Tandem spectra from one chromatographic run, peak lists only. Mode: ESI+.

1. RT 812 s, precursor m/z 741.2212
167.0550:42 225.0424:22 239.0956:34 299.0612:100 300.0627:25 301.0590:14 344.9779:19 359.0284:48 360.0284:14 415.0391:22

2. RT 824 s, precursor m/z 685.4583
121.1022:24 147.1184:18 169.0277:15 190.8997:24 313.2701:30 317.2444:15 573.4861:100 574.4937:41 575.4957:71 576.5128:20

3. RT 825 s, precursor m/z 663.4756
383.1424:9 439.2032:40 440.2051:11 495.2667:100 496.2691:26 497.2758:6 551.3292:54 552.3323:17 607.3878:20 608.3913:8

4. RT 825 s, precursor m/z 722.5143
439.2036:20 495.2645:100 496.2687:32 551.2675:11 551.3264:93 552.3294:36 607.3874:73 608.3939:25 663.4473:43 685.4332:47

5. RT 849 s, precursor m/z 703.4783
119.0832:55 573.4827:57 574.4897:43 575.5026:100 576.5146:46 593.4614:44 595.4639:78 701.4228:77

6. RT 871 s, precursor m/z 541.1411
167.0589:100 169.0545:60 223.0599:70 256.2647:78 281.2993:59 282.2816:72 283.2746:98 300.0579:69 302.0658:67 311.2929:89

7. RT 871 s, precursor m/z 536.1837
167.0556:32 239.0938:14 281.0529:24 282.2777:52 283.2835:18 299.0622:100 300.0578:27 344.9770:17 363.7882:13 415.0383:19

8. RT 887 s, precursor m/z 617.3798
111.1179:20 219.1717:100 220.1762:25 269.9346:23 280.0660:20 413.9856:26 477.9960:52 540.0036:60 558.0077:30 615.5756:56

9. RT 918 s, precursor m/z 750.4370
580.9533:3 693.3420:6 694.3516:5 695.3310:4 709.3813:100 710.3817:43 711.3856:37 712.3698:10 713.3783:4 750.4282:5

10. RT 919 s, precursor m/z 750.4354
693.3444:4 709.3815:100 710.3832:38 711.3814:51 712.3724:11

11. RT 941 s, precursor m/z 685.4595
243.0626:100

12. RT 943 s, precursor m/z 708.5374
439.2052:27 495.2669:86 496.2687:43 551.2601:12 551.3271:100 552.3289:45 607.3867:83 608.3882:28 663.4523:53 664.4543:20

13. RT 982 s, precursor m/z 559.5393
325.2055:100

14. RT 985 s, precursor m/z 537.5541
256.2610:9 281.2448:4 281.2956:5 282.2794:100 283.2883:12 284.2900:6 299.3001:8 300.3186:4 310.3087:4 311.2932:7

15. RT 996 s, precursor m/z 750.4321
105.0708:4 226.9489:4 693.3412:6 709.2709:4 709.3824:100 710.3846:47 711.3824:56 712.3733:16 750.4259:3

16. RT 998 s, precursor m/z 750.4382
709.3793:100 710.3789:53 711.3770:53 712.3777:14 713.3793:4

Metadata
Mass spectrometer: maXis
This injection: run type: blank
Title: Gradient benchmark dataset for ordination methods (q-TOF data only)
